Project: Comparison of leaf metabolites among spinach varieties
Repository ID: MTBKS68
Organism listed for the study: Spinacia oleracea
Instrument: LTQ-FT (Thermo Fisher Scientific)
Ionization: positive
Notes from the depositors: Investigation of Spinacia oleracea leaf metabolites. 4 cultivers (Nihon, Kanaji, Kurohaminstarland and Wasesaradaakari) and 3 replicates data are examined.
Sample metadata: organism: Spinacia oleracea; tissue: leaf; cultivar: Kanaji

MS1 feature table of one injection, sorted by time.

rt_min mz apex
48.18 376.031 2.5e4
48.18 1122.537 2.0e4
48.18 586.439 2.0e4
48.18 834.574 1.4e4
48.18 743.543 1.1e4
48.18 765.566 1.1e4
48.18 382.771 1.0e4
48.18 382.260 9.9e3
48.18 292.731 9.0e3
48.18 603.463 8.3e3
48.21 292.727 2.6e4
48.21 767.482 1.7e4
48.21 335.258 1.6e4
48.21 586.473 1.2e4
48.21 585.479 1.1e4
48.21 382.267 1.1e4
48.21 189.018 9.4e3
48.21 602.447 7.6e3
48.21 376.023 6.2e3
48.23 1103.704 1.6e4
48.23 778.565 1.2e4
48.23 1373.081 1.1e4
48.23 779.519 6.1e3
48.26 750.515 1.2e4
48.26 373.747 1.1e4
48.26 749.483 8.7e3
48.26 807.548 8.1e3
48.26 392.301 7.0e3
48.26 587.442 6.6e3
48.29 588.462 9.7e3
48.29 379.788 9.7e3
48.29 781.522 5.7e3
48.32 585.416 9.2e3
48.32 780.571 8.0e3
48.32 759.511 7.4e3
48.32 1391.090 6.3e3
48.32 1055.762 5.4e3
48.32 1118.658 3.7e3
48.35 1288.176 1.8e4
48.38 793.567 1.3e4
48.38 608.269 5.8e3
48.41 766.981 3.6e4
48.41 699.596 3.0e4
48.41 1132.740 1.9e4
48.41 733.559 1.8e4
48.41 784.522 1.5e4
48.41 786.493 1.4e4
48.41 1070.857 1.4e4
48.41 873.583 9.0e3
48.41 758.485 8.1e3
48.41 392.284 7.5e3
48.41 769.456 7.2e3
48.41 373.763 4.6e3
48.43 1140.733 1.0e4
48.43 786.558 7.9e3
48.43 666.579 6.3e3
48.46 393.731 2.0e4
48.46 786.465 1.6e4
48.46 758.615 1.2e4
48.46 765.475 6.1e3
48.49 766.479 3.5e4
48.49 699.558 5.7e3
48.51 769.487 3.8e4
48.51 188.019 1.1e4
48.51 189.017 9.5e3
48.51 758.625 9.1e3
48.51 1183.664 9.0e3
48.51 766.525 6.4e3
48.54 236.184 4.3e4
48.54 785.461 2.8e4
48.54 379.279 2.4e4
48.54 1066.638 3.9e3
48.57 379.286 3.5e4
48.57 758.598 3.3e4
48.57 781.544 6.4e3
48.60 758.512 2.5e4
48.60 541.281 1.5e4
48.60 1219.781 1.3e4
48.60 1485.008 1.3e4
48.63 1066.237 2.1e4
48.63 369.255 1.1e4
48.63 738.535 1.0e4
48.63 1071.859 6.0e3
48.65 1495.697 1.3e4
48.68 698.557 1.2e4
48.71 236.184 3.1e4
48.79 740.513 3.9e4
48.82 764.516 1.0e4
48.85 738.480 2.8e4
48.85 249.181 1.1e4
48.85 760.561 1.0e4
48.85 810.880 8.6e3
48.85 739.537 5.4e3
48.87 376.031 1.6e4
48.87 718.597 5.5e3
48.90 796.523 9.0e3
48.90 188.019 8.9e3
48.90 602.428 6.4e3
48.90 780.572 4.5e3
48.93 236.184 2.7e4
48.95 541.281 1.6e4
48.95 379.778 8.6e3
48.95 304.641 7.5e3
48.95 759.504 4.3e3
48.98 249.181 8.9e3
49.01 759.558 3.7e4
49.01 811.919 1.3e4
49.01 1085.693 6.0e3
49.06 1201.766 1.5e4
49.06 768.563 1.3e4
49.09 409.273 1.9e4
49.09 379.276 1.9e4
49.09 1123.611 4.7e3
49.12 235.165 1.4e4
49.12 1106.669 1.0e4
49.12 810.378 9.3e3
49.12 1118.658 5.8e3
49.12 540.598 4.9e3
49.12 392.294 4.7e3
49.14 394.303 9.3e3
49.14 1496.064 8.5e3
49.14 739.525 7.8e3
49.17 327.271 7.9e3
49.17 759.514 6.5e3
49.22 236.184 3.1e4
49.22 811.418 3.0e4
49.25 379.286 2.9e4
49.25 1495.697 1.3e4
49.25 249.206 6.1e3
49.31 266.232 1.4e4
49.31 810.399 1.2e4
49.33 1366.842 3.7e4
49.33 235.177 1.4e4
49.33 394.309 8.9e3
49.33 379.270 5.3e3
49.36 1071.857 1.2e4
49.36 583.414 6.8e3
49.36 876.654 6.3e3
49.39 1133.741 9.0e3
49.39 379.293 8.1e3
49.39 1139.591 5.3e3
49.42 599.409 2.8e4
49.42 617.419 1.9e4
49.42 235.165 1.6e4
49.42 369.255 5.1e3
49.42 758.615 4.1e3
49.42 764.516 3.3e3
49.45 785.606 4.5e3
49.45 780.519 4.2e3
49.50 600.412 1.2e4
49.50 379.790 1.1e4
49.53 759.589 2.0e4
49.56 541.281 1.2e4
49.56 796.526 9.9e3
49.59 379.286 2.8e4
49.59 1215.784 1.0e4
49.59 379.029 5.0e3
49.59 235.160 4.0e3
49.59 469.323 3.8e3
49.65 615.404 4.3e4
49.65 236.184 4.1e4
49.68 759.557 2.5e4
49.68 633.415 2.0e4
49.68 249.181 1.0e4
49.68 760.592 4.8e3
49.68 759.514 3.6e3
49.71 235.182 1.4e4
49.71 188.019 9.6e3
49.71 810.399 8.4e3
49.74 616.407 2.3e4
49.74 1083.685 2.1e4
49.74 1106.670 1.0e4
49.77 634.418 8.1e3
49.80 864.583 7.0e3
49.80 304.641 6.8e3
49.80 394.314 6.5e3
49.80 615.386 4.0e3
49.83 377.041 4.1e4
49.83 583.414 2.5e4
49.83 378.030 1.7e4
49.83 1122.643 8.8e3
49.86 1218.774 1.6e4
49.86 352.244 1.4e4
49.89 1200.764 2.2e4
49.89 1214.780 1.7e4
49.89 1254.532 6.2e3
49.92 1121.640 1.3e4
49.92 421.764 7.3e3
49.92 377.032 3.5e3
49.95 490.425 1.8e4
49.95 553.596 9.9e3
49.95 810.434 6.4e3
49.95 1189.696 6.2e3
50.01 376.023 3.0e3
50.07 379.286 2.5e4
50.07 1070.855 1.4e4
50.07 266.232 1.2e4
50.07 391.284 7.9e3
50.07 470.356 5.8e3
50.10 727.363 1.5e4
50.10 876.653 8.5e3
50.10 778.536 7.9e3
50.10 718.598 6.6e3
50.10 780.521 3.9e3
50.13 188.017 5.2e3
50.13 726.336 4.8e3
50.16 235.165 1.9e4
50.16 875.649 9.5e3
50.16 1160.730 9.0e3
50.19 601.425 1.4e4
50.19 688.491 1.1e4
50.19 1119.667 4.0e3
50.22 619.436 3.6e4
50.22 376.042 2.5e4
50.22 732.563 1.1e4
50.22 970.610 1.0e4
50.22 553.595 8.6e3
50.22 188.021 3.7e3
50.25 759.590 1.7e4
50.25 930.616 1.1e4
50.25 1139.586 6.9e3
50.25 189.018 6.0e3
50.25 797.598 5.5e3
50.32 236.184 4.3e4
50.32 644.590 1.7e4
50.32 614.484 5.2e3
50.35 266.232 1.5e4
50.35 1286.168 6.8e3
50.35 810.936 4.8e3
50.41 726.360 3.9e4
50.41 188.019 1.0e4
50.41 1133.741 8.6e3
50.41 398.761 5.0e3
50.44 382.029 1.3e4
50.44 726.479 9.3e3
50.47 379.286 2.3e4
50.47 381.035 2.0e4
50.47 608.268 1.1e4
50.50 376.032 2.6e4
50.50 808.594 1.5e4
50.50 235.177 1.5e4
50.50 394.307 9.2e3
50.50 871.614 6.4e3
50.50 223.442 5.9e3
50.50 795.547 5.7e3
50.59 777.552 2.2e4
50.59 1122.645 7.9e3
50.59 1253.532 7.3e3
50.62 615.498 3.9e4
50.62 615.404 2.9e4
50.62 607.265 2.4e4
50.62 235.183 2.1e4
50.62 189.018 1.1e4
50.62 188.020 8.9e3
50.62 117.590 5.2e3
50.65 1100.712 2.0e4
50.65 379.286 1.8e4
50.65 1385.822 1.0e4
50.65 394.301 8.1e3
50.65 408.252 8.1e3
50.65 794.542 7.8e3
50.65 304.644 5.0e3
50.65 379.031 4.4e3
50.68 799.534 1.9e4
50.68 1215.784 1.1e4
50.68 1142.658 6.6e3
50.68 656.524 5.8e3
50.68 1102.729 5.6e3
50.68 1139.560 2.9e3
50.71 815.507 2.0e4
50.71 759.589 1.5e4
50.71 796.583 1.2e4
50.71 738.479 5.7e3
50.74 236.184 4.5e4
50.77 381.035 2.1e4
50.77 470.357 7.5e3
50.77 809.598 7.4e3
50.80 688.491 8.0e3
50.80 421.764 4.0e3
50.83 619.446 5.1e3
50.86 617.420 4.1e4
50.86 553.261 1.3e4
50.86 188.019 1.1e4
50.86 633.414 9.8e3
50.86 1139.590 6.7e3
50.86 718.598 5.9e3
50.86 304.644 3.8e3
50.89 601.425 2.5e4
50.91 235.165 1.9e4
50.91 1084.688 1.3e4
50.91 714.567 6.3e3
50.94 379.038 4.5e4
50.94 609.264 2.4e4
50.94 599.409 1.7e4
50.94 266.232 1.6e4
50.94 379.288 1.4e4
50.97 871.594 1.1e4
50.97 189.017 6.3e3
50.97 720.052 6.0e3
50.97 304.637 4.5e3
51.00 1495.714 1.2e4
51.03 610.268 7.2e3
51.03 1141.590 4.1e3
51.05 376.031 2.6e4
51.05 570.325 9.8e3
51.05 304.641 9.6e3
51.05 1288.170 8.2e3
51.08 968.594 9.9e3
51.08 188.021 6.1e3
51.11 380.023 6.3e3
51.13 304.148 1.5e4
51.13 810.371 4.8e3
51.16 615.405 5.7e3
51.16 380.040 4.9e3
51.16 1118.657 4.6e3
51.18 619.436 3.9e4
51.18 602.429 9.3e3
51.21 235.165 2.0e4
51.21 188.019 1.1e4
51.26 601.425 2.0e4
51.29 732.563 1.4e4
51.29 623.286 1.2e4
51.29 618.422 1.1e4
51.29 1101.724 9.2e3
51.29 189.018 6.8e3
51.31 1216.568 4.4e4
51.31 645.247 4.0e4
51.31 202.431 1.7e4
51.31 1495.694 1.3e4
51.31 811.919 1.1e4
51.34 303.651 4.5e4
51.34 303.642 3.8e4
51.34 202.433 2.2e4
51.34 608.238 8.2e3
51.36 303.640 4.7e4
51.36 607.249 2.0e4
51.36 304.142 1.6e4
51.39 303.649 4.3e4
51.39 607.255 3.2e4
51.39 724.371 1.6e4
51.39 402.811 1.1e4
51.39 607.336 1.0e4
51.42 1217.571 2.3e4
51.42 841.466 2.1e4
51.42 1215.596 1.8e4
51.42 609.308 1.3e4
51.47 655.276 1.7e4
51.47 249.181 1.4e4
51.47 394.310 9.0e3
51.47 1213.504 7.5e3
51.47 303.636 6.5e3
51.49 629.273 2.8e4
51.49 304.153 1.7e4
51.49 1133.739 9.2e3
51.49 1118.657 9.1e3
51.49 202.768 8.8e3
51.54 188.019 1.1e4
51.54 781.557 5.1e3
51.57 266.232 1.5e4
51.57 667.607 1.4e4
51.57 607.239 6.4e3
51.57 643.552 3.5e3
51.60 683.576 1.1e4
51.60 761.579 1.1e4
51.60 872.599 8.4e3
51.62 778.547 1.9e4
51.62 644.591 1.8e4
51.65 541.281 1.2e4
51.65 189.017 6.9e3
51.67 1140.599 5.0e3
51.70 1106.672 8.1e3
51.75 615.498 1.5e4
51.75 235.165 1.2e4
51.75 403.312 8.4e3
51.75 810.935 5.3e3
51.77 956.631 3.2e4
51.77 607.254 1.1e4
51.77 189.018 9.9e3
51.77 612.208 9.1e3
51.80 1219.781 6.1e3
51.80 1124.201 3.6e3
51.82 824.553 8.9e3
51.82 760.545 5.5e3
51.82 379.033 5.0e3
51.85 553.261 1.4e4
51.85 188.019 1.2e4
51.85 727.363 1.1e4
51.85 394.304 8.9e3
51.88 1286.168 1.6e4
51.88 1495.704 1.2e4
51.88 610.210 7.9e3
51.88 435.775 6.5e3
51.88 280.248 6.5e3
51.90 643.587 3.9e4
51.90 235.165 8.0e3
51.90 871.496 5.6e3
51.93 666.603 3.3e4
51.93 608.305 1.6e4
51.93 188.020 1.5e4
51.93 683.074 1.4e4
